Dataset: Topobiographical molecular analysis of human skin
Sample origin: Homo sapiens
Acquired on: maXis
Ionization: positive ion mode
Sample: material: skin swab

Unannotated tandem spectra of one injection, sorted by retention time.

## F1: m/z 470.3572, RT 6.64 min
133.087;0.31 257.248;0.21
362.222;0.17 370.733;0.26
373.218;0.22 373.716;0.19
451.362;1.00 461.839;0.85
462.339;0.60 462.840;0.24
464.316;0.31 464.814;0.27
468.388;0.81 470.352;0.83

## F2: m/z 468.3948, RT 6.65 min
133.085;0.22 169.193;0.07
177.112;0.46 199.125;0.20
213.224;0.09 221.138;0.16
257.247;0.13 283.177;0.36
284.177;0.09 362.220;0.14
362.721;0.08 370.734;0.12
451.362;1.00 452.366;0.23

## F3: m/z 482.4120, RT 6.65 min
127.151;0.07 133.085;0.16
153.086;0.06 177.113;0.22
179.120;0.09 199.126;0.07
221.137;0.12 283.175;0.49
284.175;0.22 315.285;0.17
384.758;0.07 450.291;0.07
465.377;1.00 466.381;0.15

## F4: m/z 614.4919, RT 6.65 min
117.087;0.06 133.086;0.20
177.112;0.06 265.162;0.06
271.270;0.07 315.294;0.07
371.228;0.08 407.212;0.05
415.259;0.08 416.252;0.06
421.339;0.05 597.456;0.33
598.458;0.10 614.485;1.00

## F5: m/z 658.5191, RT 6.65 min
124.081;0.05 133.087;0.06
151.073;0.04 171.080;0.04
177.110;0.05 221.131;0.11
271.269;0.05 319.233;0.04
320.196;0.04 435.333;0.04
484.955;0.05 641.484;0.25
642.482;0.11 658.510;1.00

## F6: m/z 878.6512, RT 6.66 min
123.080;0.03 133.087;0.05
146.105;0.03 152.121;0.04
173.128;0.04 180.114;0.04
315.299;0.04 337.227;0.04
495.268;0.04 663.992;0.04
743.033;0.04 816.354;0.04
861.608;0.09 878.639;1.00

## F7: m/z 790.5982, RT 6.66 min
131.075;0.02 177.111;0.05
267.168;0.04 304.839;0.02
315.286;0.03 499.344;0.06
609.119;0.02 611.958;0.03
650.293;0.02 773.556;0.19
774.561;0.03 787.459;0.03
787.499;0.03 790.589;1.00

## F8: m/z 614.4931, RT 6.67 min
130.080;0.05 133.087;0.05
177.110;0.15 178.121;0.05
183.210;0.06 186.121;0.06
239.238;0.05 327.200;0.05
415.253;0.15 451.178;0.05
465.383;0.06 597.457;0.39
598.458;0.19 614.484;1.00

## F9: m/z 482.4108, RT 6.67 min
107.087;0.09 128.151;0.08
133.087;0.43 177.116;0.11
195.126;0.09 206.965;0.09
221.142;0.30 271.261;0.27
283.176;0.61 284.182;0.15
400.223;0.11 465.379;1.00
466.383;0.37 482.405;0.47

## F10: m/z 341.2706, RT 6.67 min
105.033;1.00 106.038;0.29
119.085;0.62 125.062;0.38
154.932;0.29 163.076;0.43
183.087;0.29 301.134;0.38

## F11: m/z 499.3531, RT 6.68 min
117.973;0.05 131.075;0.06
165.016;0.06 177.114;0.10
184.211;0.06 192.095;0.06
201.027;0.06 255.111;0.06
267.167;0.08 310.172;0.24
311.191;0.07 347.119;0.07
396.733;0.06 499.347;1.00

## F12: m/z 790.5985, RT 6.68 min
133.082;0.05 177.111;0.03
223.152;0.02 239.149;0.02
271.138;0.02 353.274;0.02
399.255;0.02 465.766;0.02
573.359;0.02 591.356;0.03
773.565;0.15 774.564;0.06
776.581;0.02 790.589;1.00

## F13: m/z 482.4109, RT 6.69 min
133.088;0.25 177.108;0.20
221.138;0.11 271.261;0.10
272.274;0.07 283.176;0.49
299.231;0.08 309.144;0.07
413.143;0.08 435.742;0.08
465.379;1.00 466.383;0.32
479.311;0.11 482.409;0.24

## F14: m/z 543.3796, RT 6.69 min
166.093;0.10 177.114;0.10
191.107;0.09 235.825;0.10
311.190;0.17 354.203;0.15
399.241;0.14 472.843;0.10
480.475;0.10 516.516;0.09
523.367;0.11 541.350;0.20
541.850;0.14 543.375;1.00

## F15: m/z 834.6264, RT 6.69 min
177.114;0.12 183.213;0.07
207.099;0.06 213.044;0.06
345.222;0.07 365.139;0.06
572.997;0.06 605.914;0.07
675.408;0.06 678.932;0.07
817.598;0.10 818.601;0.09
823.481;0.07 834.614;1.00

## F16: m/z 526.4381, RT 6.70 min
133.088;0.11 177.110;0.23
178.115;0.10 221.138;0.11
237.148;0.07 271.265;0.10
309.190;0.08 315.289;0.11
327.201;0.32 421.357;0.10
469.327;0.18 509.405;1.00
510.411;0.36 523.364;0.12

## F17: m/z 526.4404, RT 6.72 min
133.085;0.25 177.113;0.37
221.139;0.14 265.161;0.11
283.176;0.11 310.176;0.12
315.286;0.29 316.293;0.11
327.200;0.91 328.202;0.17
509.404;1.00 510.411;0.48
511.412;0.20 526.433;0.85

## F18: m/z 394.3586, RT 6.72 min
107.072;0.09 133.086;0.32
134.092;0.16 161.139;0.10
177.112;0.10 195.123;1.00
196.127;0.09 255.124;0.09
271.258;0.08 333.306;0.09
377.326;0.55 378.328;0.18
379.335;0.09 380.348;0.08

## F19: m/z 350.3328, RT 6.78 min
89.065;0.07 113.081;0.06
133.087;0.11 151.097;1.00
152.096;0.18 153.101;0.09
156.995;0.06 263.144;0.06
267.142;0.06 309.200;0.06
325.050;0.07 333.301;0.20
334.305;0.08 348.272;0.06

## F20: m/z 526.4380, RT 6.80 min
133.088;0.37 177.111;0.24
178.117;0.09 183.212;0.09
221.135;0.08 271.258;0.23
315.291;0.10 327.203;0.58
328.209;0.29 509.405;1.00
510.404;0.41 511.405;0.17
523.266;0.09 526.431;0.86

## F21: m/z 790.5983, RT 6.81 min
183.211;0.54 207.116;0.56
251.876;0.54 253.102;0.59
355.290;0.67 385.180;0.56
485.292;0.64 552.337;0.62
608.314;0.62 608.549;0.56
773.559;0.80 774.571;0.77
787.450;1.00 787.514;0.82

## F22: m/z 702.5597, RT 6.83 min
133.085;0.39 149.066;0.19
167.148;0.17 205.121;0.18
210.152;0.18 265.167;0.17
266.175;0.20 309.184;0.18
327.225;0.19 365.144;0.17
564.832;0.20 685.506;1.00
686.500;0.21 687.533;0.21

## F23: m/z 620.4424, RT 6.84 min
163.071;0.07 183.079;0.08
189.056;0.08 233.082;0.08
338.103;0.14 349.182;0.07
375.233;0.08 405.317;0.08
447.752;0.07 566.416;0.08
601.347;0.08 617.490;0.10
618.259;0.08 620.444;1.00

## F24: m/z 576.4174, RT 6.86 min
99.039;0.16 183.093;0.17
187.110;0.14 221.146;0.17
265.766;0.17 315.179;0.15
365.138;0.21 370.174;0.15
469.352;0.20 506.856;0.15
521.013;0.16 550.116;0.15
557.799;0.17 576.419;1.00

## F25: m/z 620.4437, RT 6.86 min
161.137;0.12 175.138;0.14
213.166;0.15 225.161;0.14
283.289;0.14 311.256;0.14
391.224;0.13 462.383;0.13
531.814;0.14 558.617;0.14
617.370;0.13 617.499;0.29
618.413;0.14 620.442;1.00

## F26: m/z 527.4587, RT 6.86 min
133.087;0.21 177.112;0.22
183.212;0.09 193.089;0.05
221.140;0.19 227.238;0.07
283.174;0.10 315.295;0.17
316.295;0.07 327.201;0.80
328.205;0.19 509.404;1.00
510.408;0.34 511.408;0.10

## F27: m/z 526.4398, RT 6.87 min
133.085;0.18 177.112;0.16
183.213;0.07 221.141;0.09
239.151;0.08 271.262;0.09
315.286;0.16 327.202;0.86
328.205;0.07 465.379;0.07
509.405;1.00 510.407;0.50
511.411;0.07 512.412;0.06

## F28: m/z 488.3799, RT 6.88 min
113.963;0.96 137.095;0.83
147.046;0.83 189.111;0.96
195.140;0.96 234.167;1.00
359.149;0.87 404.932;0.91
469.339;0.91 485.787;0.87
486.133;1.00

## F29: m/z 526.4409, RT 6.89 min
133.087;0.19 177.112;0.16
183.211;0.05 221.136;0.12
265.164;0.16 271.264;0.08
272.273;0.05 283.173;0.11
315.288;0.07 316.296;0.06
327.202;0.50 328.204;0.14
509.406;1.00 510.407;0.44

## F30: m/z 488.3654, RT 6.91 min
105.033;0.17 121.096;0.20
133.100;0.20 141.116;0.23
193.162;0.17 223.176;0.16
285.182;0.17 285.259;0.21
293.154;0.17 409.305;0.17
411.479;0.19 467.815;0.26
469.307;0.18 488.363;1.00

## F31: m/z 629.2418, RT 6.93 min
137.130;0.09 163.076;0.10
175.045;0.07 235.919;0.08
250.125;0.07 261.120;0.07
276.268;0.08 321.125;0.08
367.249;0.08 426.319;0.08
579.406;0.09 625.358;0.08
627.470;0.15 629.237;1.00

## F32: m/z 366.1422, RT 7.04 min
107.969;0.88 243.104;0.71
319.016;0.79 339.227;0.88
363.248;1.00

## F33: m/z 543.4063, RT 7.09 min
102.067;0.06 123.122;0.06
124.094;0.07 133.087;0.06
321.236;0.06 350.282;0.07
440.257;0.07 503.304;0.11
510.008;0.08 534.880;0.30
535.382;0.26 536.363;0.06
537.358;0.11 543.401;1.00

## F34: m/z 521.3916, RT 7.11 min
111.117;0.09 133.087;0.14
213.082;0.08 232.121;0.09
395.233;0.08 486.525;0.08
512.874;0.61 513.372;0.59
513.873;0.22 515.346;0.29
515.847;0.14 516.864;0.10
517.316;0.09 521.385;1.00

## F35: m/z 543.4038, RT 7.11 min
211.060;0.09 319.187;0.09
365.191;0.09 366.195;0.09
374.255;0.10 375.202;0.09
498.507;0.10 511.549;0.11
534.880;0.25 537.857;0.09
540.441;0.11 541.362;0.11
541.410;0.10 543.399;1.00

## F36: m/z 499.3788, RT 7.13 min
133.085;0.17 210.117;0.17
245.113;0.13 321.193;0.09
371.785;0.12 377.223;0.09
384.243;0.11 396.780;0.09
490.857;0.48 491.362;0.42
491.858;0.20 493.334;0.48
493.837;0.25 499.372;1.00

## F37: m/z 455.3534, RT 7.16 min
133.085;0.17 221.136;0.15
285.280;0.15 348.719;0.12
351.201;0.16 413.273;0.10
438.321;0.12 446.833;1.00
447.333;0.44 447.833;0.28
449.309;0.46 449.814;0.19
450.309;0.18 453.322;0.09

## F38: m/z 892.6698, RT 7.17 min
177.110;0.65 265.057;0.71
273.158;0.84 304.204;0.68
329.304;0.81 330.304;0.65
365.153;0.61 379.252;0.81
439.323;0.74 660.845;0.65
683.909;0.65 763.643;0.81
875.625;0.90 890.665;1.00

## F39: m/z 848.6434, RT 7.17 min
107.086;0.08 126.069;0.08
132.076;0.08 133.093;0.08
177.109;0.09 265.147;0.08
269.931;0.08 352.186;0.08
353.265;0.10 366.161;0.09
392.353;0.09 642.468;0.08
831.601;0.11 848.634;1.00

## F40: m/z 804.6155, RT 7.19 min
171.945;0.08 173.094;0.09
179.128;0.08 189.045;0.08
265.157;0.08 329.318;0.09
330.311;0.08 451.073;0.08
573.792;0.08 653.145;0.08
787.583;0.14 788.591;0.15
792.961;0.09 804.605;1.00

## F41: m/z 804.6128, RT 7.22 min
133.086;0.05 141.161;0.06
211.038;0.07 256.179;0.07
285.276;0.06 451.208;0.06
527.271;0.06 703.429;0.06
716.098;0.07 732.326;0.07
757.798;0.06 787.579;0.07
788.597;0.13 804.607;1.00

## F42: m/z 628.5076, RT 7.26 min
161.122;0.09 177.115;0.09
197.128;0.09 203.136;0.10
272.793;0.08 295.238;0.08
329.304;0.17 357.170;0.11
370.357;0.08 373.332;0.08
611.474;0.56 612.480;0.23
613.480;0.11 628.499;1.00

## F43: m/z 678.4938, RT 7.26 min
155.090;0.47 170.956;0.49
231.179;0.51 287.180;0.55
317.219;0.68 331.273;0.57
335.185;0.47 337.100;1.00
338.101;0.62 345.004;0.55
365.131;0.72 366.134;0.72
468.925;0.51 675.542;0.55

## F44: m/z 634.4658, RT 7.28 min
175.145;0.10 183.181;0.11
216.891;0.10 221.139;0.10
309.196;0.09 406.273;0.10
452.255;0.09 470.756;0.09
495.900;0.10 552.412;0.09
627.363;0.10 631.425;0.09
632.363;0.11 634.456;1.00

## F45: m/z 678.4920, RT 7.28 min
95.089;0.17 137.130;0.13
211.112;0.15 299.203;0.13
337.101;0.21 338.108;0.13
365.138;0.29 507.312;0.12
567.807;0.14 619.011;0.12
640.443;0.10 659.521;0.17
675.523;0.24 678.482;1.00

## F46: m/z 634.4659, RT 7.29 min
201.987;0.07 203.184;0.08
209.124;0.10 246.859;0.09
248.935;0.07 291.162;0.10
316.238;0.07 337.105;0.07
339.201;0.07 365.134;0.14
472.302;0.11 631.408;0.13
631.526;0.07 634.457;1.00

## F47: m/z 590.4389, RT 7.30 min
139.116;0.08 165.021;0.10
185.118;0.08 249.148;0.08
277.079;0.07 293.171;0.08
309.137;0.10 331.178;0.08
355.087;0.08 399.227;0.08
489.765;0.07 498.151;0.08
588.496;0.08 590.431;1.00

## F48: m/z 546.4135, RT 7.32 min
103.048;0.89 125.097;1.00
129.053;0.71 217.194;0.89
245.895;0.71 274.263;0.75
284.270;0.89 298.347;0.82
313.159;0.71 342.247;0.75
430.830;0.82 438.294;0.71
464.227;0.89 511.193;0.86

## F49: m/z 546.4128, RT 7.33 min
121.102;0.23 166.088;0.23
199.918;0.23 224.097;0.26
235.108;0.19 283.215;0.23
304.967;0.24 311.280;0.22
331.316;0.20 412.182;0.23
463.328;0.27 475.791;0.21
498.835;0.19 546.406;1.00

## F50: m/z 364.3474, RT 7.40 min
112.090;0.22 133.088;0.45
144.975;0.23 151.096;1.00
188.041;0.24 192.944;0.22
199.143;0.27 211.089;0.24
225.081;0.23 309.074;0.23
327.948;0.23 343.189;0.25
347.315;0.72 348.323;0.25

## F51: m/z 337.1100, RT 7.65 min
163.147;0.63 208.073;1.00
214.867;0.70 225.275;0.67
229.011;0.80 277.211;0.80
284.300;0.63 313.240;0.70
322.260;0.70 331.217;0.43
334.999;0.63 335.194;0.50
335.220;0.63

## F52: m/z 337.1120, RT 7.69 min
212.151;0.60 315.235;0.71
335.176;1.00

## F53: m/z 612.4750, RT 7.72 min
133.086;0.10 241.249;0.08
283.265;0.08 287.281;0.08
300.291;0.10 309.280;0.11
355.069;0.08 371.222;0.09
399.220;0.09 415.259;0.08
522.670;0.08 561.317;0.08
567.445;0.11 612.468;1.00

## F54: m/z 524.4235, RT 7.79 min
167.176;0.27 195.126;0.35
223.087;0.27 269.869;0.33
283.174;0.31 285.276;0.51
311.168;0.50 381.179;0.27
479.390;1.00 506.838;0.28
521.339;0.56 522.345;0.37
522.513;0.34 522.579;0.44

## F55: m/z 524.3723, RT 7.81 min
162.908;0.41 167.179;0.43
179.146;0.54 256.230;0.41
257.246;0.46 283.176;0.52
313.138;0.46 330.304;0.43
449.967;0.41 479.392;1.00
483.389;0.50 509.500;0.43
521.347;0.52 522.355;0.54

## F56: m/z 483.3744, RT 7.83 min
91.059;0.04 107.097;0.04
133.086;0.04 171.103;0.06
189.111;0.06 198.230;0.05
227.127;0.09 349.810;0.04
435.364;0.08 436.366;0.06
440.407;0.05 481.340;0.05
481.390;0.06 483.369;1.00

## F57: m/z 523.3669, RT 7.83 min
145.066;0.05 153.138;0.06
173.107;0.06 189.092;0.05
225.105;0.05 311.171;0.05
366.126;0.05 383.083;0.06
432.023;0.05 453.229;0.05
486.383;0.09 521.204;0.05
521.341;0.14 523.362;1.00

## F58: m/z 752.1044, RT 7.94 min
115.112;1.00 116.078;0.32
145.117;0.32 173.154;0.77
174.152;0.39 234.180;0.34
280.944;0.32 334.069;0.37
369.256;0.35 568.466;0.32
573.373;0.32 706.454;0.35
744.064;0.95 746.044;0.60

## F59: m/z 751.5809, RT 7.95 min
115.075;0.07 181.158;0.07
184.886;0.08 243.181;0.07
283.258;0.07 365.138;0.09
388.029;0.10 395.301;0.10
433.165;0.07 613.498;0.08
683.888;0.09 743.547;0.10
749.480;0.11 751.573;1.00

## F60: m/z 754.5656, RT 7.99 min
115.109;0.10 117.093;0.09
157.129;0.10 161.084;0.10
173.153;0.14 179.141;0.09
224.151;0.10 365.126;0.10
445.285;0.10 743.052;0.11
751.567;0.68 751.680;0.12
752.076;1.00 752.587;0.37

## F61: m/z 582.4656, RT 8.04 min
126.135;0.06 192.944;0.06
195.210;0.06 268.212;0.05
299.289;0.06 355.198;0.06
371.230;0.06 373.202;0.06
401.929;0.05 449.364;0.05
537.430;0.16 538.430;0.11
579.219;0.06 582.459;1.00

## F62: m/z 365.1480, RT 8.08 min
165.075;1.00 175.035;0.86
243.098;0.77 345.225;0.86

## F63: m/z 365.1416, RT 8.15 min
123.115;0.02 149.022;0.03
184.892;0.02 210.040;0.03
221.199;0.03 227.180;0.03
243.098;0.02 294.982;0.03
321.268;0.03 348.283;0.03
363.271;0.05 365.137;1.00

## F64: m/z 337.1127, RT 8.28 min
301.298;0.60 335.194;0.43
335.220;1.00

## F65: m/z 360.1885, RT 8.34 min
105.032;0.12 107.965;0.05
158.961;0.05 163.075;1.00
164.078;0.22 165.083;0.05
183.114;0.05 226.952;0.05
314.851;0.04 325.204;0.05
331.179;0.06 340.311;0.06

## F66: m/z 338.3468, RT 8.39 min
128.953;0.33 192.941;0.43
323.335;0.33 338.344;1.00

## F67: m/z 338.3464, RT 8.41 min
107.967;0.50 142.124;0.48
163.145;0.52 189.010;0.48
206.199;0.57 239.137;0.50
240.236;0.48 254.248;0.48
268.265;0.57 296.171;0.48
299.300;0.50 303.309;0.71
304.304;0.52 321.316;1.00

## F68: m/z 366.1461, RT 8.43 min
133.104;0.61 164.078;0.61
229.041;0.61 239.992;0.79
243.097;1.00 280.874;0.91
320.335;0.61 328.229;0.61

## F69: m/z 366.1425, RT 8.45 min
179.098;0.22 191.115;0.22
205.118;0.26 226.949;0.32
243.098;0.22 245.135;0.21
265.147;0.25 366.138;1.00

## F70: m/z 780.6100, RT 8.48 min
115.116;0.52 117.092;1.00
118.093;0.55 173.153;0.75
175.131;0.89 185.019;0.52
231.199;0.68 243.184;0.52
261.232;0.52 298.125;0.55
327.758;0.57 349.260;0.55
772.076;0.84 777.500;0.64

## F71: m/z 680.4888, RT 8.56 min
251.050;0.18 327.080;0.44
328.078;0.15 365.133;0.28
383.140;0.78 384.143;0.23
439.205;0.48 440.208;0.21
495.266;0.17 496.276;0.14
607.392;0.14 663.452;1.00
664.455;0.52 665.458;0.38

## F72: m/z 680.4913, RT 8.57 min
184.897;0.06 327.080;0.19
365.136;0.11 383.138;0.22
384.138;0.09 439.201;0.18
440.205;0.09 495.266;0.19
496.268;0.10 551.325;0.07
607.393;0.10 663.455;1.00
664.458;0.44 665.456;0.14

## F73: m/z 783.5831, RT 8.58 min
115.112;0.12 117.091;0.15
173.152;0.11 175.132;0.07
233.176;0.10 299.249;0.09
301.229;0.07 330.249;0.08
332.200;0.08 543.390;0.09
659.460;0.11 780.594;0.93
781.096;1.00 781.596;0.45

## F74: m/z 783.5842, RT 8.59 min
115.111;0.07 173.154;0.14
200.875;0.04 232.203;0.05
233.174;0.07 348.283;0.05
772.086;0.06 773.063;0.06
778.587;0.05 780.593;1.00
780.700;0.06 781.095;0.86
781.290;0.04 781.594;0.68

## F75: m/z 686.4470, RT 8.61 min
145.102;0.16 167.107;0.14
197.120;0.14 205.201;0.14
216.169;0.14 242.852;0.13
260.936;0.16 385.147;0.25
419.052;0.16 464.999;0.16
469.360;0.18 639.558;0.14
684.635;0.27 686.441;1.00

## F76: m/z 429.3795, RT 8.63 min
79.030;0.67 107.079;0.70
116.067;0.90 131.093;0.70
159.087;0.67 163.147;0.77
188.152;0.67 221.140;0.97
226.958;0.70 301.004;0.67
395.281;0.67 406.330;0.67
415.350;0.57 427.302;1.00

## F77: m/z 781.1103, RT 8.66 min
101.098;0.23 115.111;0.73
117.093;0.51 173.152;1.00
174.154;0.36 175.129;0.35
231.196;0.64 233.177;0.49
371.236;0.33 429.284;0.35
430.298;0.24 737.510;0.23
772.072;0.34 773.076;0.32

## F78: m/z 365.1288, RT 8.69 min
110.973;0.92 158.961;0.96
197.986;0.96 241.744;1.00

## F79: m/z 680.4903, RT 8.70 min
251.044;0.06 327.079;0.29
365.133;0.06 383.140;0.41
384.144;0.14 439.203;0.38
440.209;0.11 495.268;0.25
496.270;0.06 607.393;0.17
663.455;1.00 664.458;0.55
665.465;0.14

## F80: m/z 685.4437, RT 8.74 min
119.085;0.07 327.077;0.05
328.075;0.06 383.140;0.05
384.143;0.05 385.153;0.05
439.211;0.05 440.199;0.05
441.206;0.05 609.389;0.06
664.455;0.20 665.462;0.18
666.465;0.08 685.435;1.00

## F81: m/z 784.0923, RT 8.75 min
115.111;0.14 117.090;0.12
118.093;0.07 173.153;0.17
175.137;0.06 289.231;0.06
429.291;0.10 772.074;0.07
780.594;0.83 780.736;0.07
781.094;1.00 781.222;0.08
781.599;0.72 782.091;0.19

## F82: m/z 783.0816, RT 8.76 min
117.091;0.11 173.153;0.27
175.133;0.07 231.196;0.08
289.238;0.05 327.757;0.06
592.927;0.05 709.203;0.05
772.059;0.06 772.584;0.05
779.527;0.06 780.593;1.00
781.094;0.85 783.072;0.91

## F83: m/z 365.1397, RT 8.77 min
120.886;0.03 149.025;0.04
179.093;0.05 219.049;0.04
226.953;0.03 243.109;0.04
282.055;0.03 340.252;0.04
365.137;1.00

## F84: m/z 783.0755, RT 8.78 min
115.112;0.23 117.094;0.11
173.153;0.14 174.159;0.05
175.137;0.05 231.195;0.08
232.194;0.06 349.248;0.05
772.578;0.09 778.649;0.06
780.594;0.95 780.666;0.06
781.093;1.00 783.072;0.81

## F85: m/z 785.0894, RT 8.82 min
115.084;0.07 117.092;0.10
173.155;0.19 233.170;0.10
429.284;0.14 771.763;0.08
774.571;0.07 781.094;0.28
781.602;0.21 782.103;0.19
782.601;0.24 782.676;0.10
783.072;0.86 783.573;1.00

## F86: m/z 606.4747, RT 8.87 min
173.152;0.27 231.199;0.18
243.176;0.13 251.142;0.13
272.199;0.13 360.287;0.15
536.435;0.13 597.956;0.57
598.457;0.50 598.967;0.24
599.456;0.14 604.423;0.18
604.479;0.15 606.466;1.00

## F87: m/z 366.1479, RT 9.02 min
105.031;0.68 123.075;0.59
133.091;0.46 238.224;0.49
243.096;1.00 281.138;0.46
295.132;0.49 319.274;0.51
359.175;0.61 363.231;0.44

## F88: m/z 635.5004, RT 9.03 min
115.116;0.30 173.153;0.60
175.137;0.30 250.253;0.43
269.226;0.30 283.266;0.63
564.468;0.36 619.654;0.36
626.981;0.67 627.978;1.00
628.495;0.43 633.435;0.50
633.487;0.37 633.545;0.71

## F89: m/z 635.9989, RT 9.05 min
117.091;0.21 135.110;0.13
173.152;0.28 191.131;0.15
249.217;0.13 267.308;0.15
336.763;0.13 603.533;0.17
618.622;0.15 619.627;0.15
626.971;0.26 627.472;0.37
627.982;0.27 635.991;1.00

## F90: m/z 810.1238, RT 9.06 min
159.139;0.12 173.152;0.35
174.155;0.11 211.107;0.10
225.102;0.10 231.194;0.12
233.177;0.10 237.106;0.10
368.275;0.10 378.262;0.10
501.891;0.10 543.343;0.10
807.574;0.15 810.118;1.00

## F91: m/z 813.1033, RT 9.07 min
115.111;0.14 117.092;0.25
173.154;0.26 224.068;0.15
231.197;0.27 269.712;0.15
281.104;0.14 307.751;0.15
406.322;0.20 809.611;0.91
810.118;0.75 810.621;1.00
811.110;0.51 813.094;0.46
